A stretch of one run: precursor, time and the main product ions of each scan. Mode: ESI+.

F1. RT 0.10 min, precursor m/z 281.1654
122.031 4
123.033 3
149.023 55
150.026 88
151.028 100
205.085 4
206.089 10
207.091 20
281.164 28

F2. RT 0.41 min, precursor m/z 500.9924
104.993 14
172.977 7
186.994 47
254.982 37
268.998 95
299.003 3
336.979 6
350.997 8
418.988 39
433.004 19
500.989 100

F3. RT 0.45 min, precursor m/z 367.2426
88.113 100
89.116 35
128.947 4
135.004 6
202.972 6
203.066 5
263.015 8
279.152 5
284.959 3
284.978 14
285.112 4
285.129 16
285.161 4
299.008 7
301.140 6
307.156 4
335.210 5
349.221 4

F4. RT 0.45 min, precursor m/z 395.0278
62.986 5
105.026 10
105.032 8
128.952 7
144.982 4
151.033 5
187.037 27
226.989 38
269.033 100
308.986 7
313.025 34
313.132 5
313.158 6
317.003 4
335.067 4
336.140 4
351.034 11
395.029 33

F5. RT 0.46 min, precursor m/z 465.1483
104.993 6
186.996 18
301.143 100
339.008 4
465.150 25

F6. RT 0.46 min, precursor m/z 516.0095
128.114 3
129.093 3
130.158 4
373.881 4
409.162 36
410.166 100
428.080 4
498.267 4

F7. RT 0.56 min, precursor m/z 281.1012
98.979 4
119.051 7
121.029 6
122.032 4
135.083 6
149.023 67
150.027 92
151.028 100
198.901 4
205.083 6
206.090 7
207.090 20
281.104 4

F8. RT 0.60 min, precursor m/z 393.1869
149.025 8
150.031 4
153.068 4
153.076 3
205.087 1
206.091 3
245.120 1
272.935 1
273.137 13
280.159 4
289.015 1
393.190 100

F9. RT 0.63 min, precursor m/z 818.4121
119.085 7
281.136 5
387.180 27
404.206 17
415.210 100
432.234 63
818.412 37

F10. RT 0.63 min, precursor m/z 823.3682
409.161 28
437.193 100
823.365 40

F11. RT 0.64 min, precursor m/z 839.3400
425.136 27
453.165 100
839.343 26

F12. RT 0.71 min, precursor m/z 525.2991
111.051 3
111.092 83
301.141 13
358.920 3
415.217 8
437.198 3
462.846 3
464.937 7
480.987 6
525.292 100

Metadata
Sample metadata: material: lipid standards; method: positive mode QTOF; run type: standard
Project: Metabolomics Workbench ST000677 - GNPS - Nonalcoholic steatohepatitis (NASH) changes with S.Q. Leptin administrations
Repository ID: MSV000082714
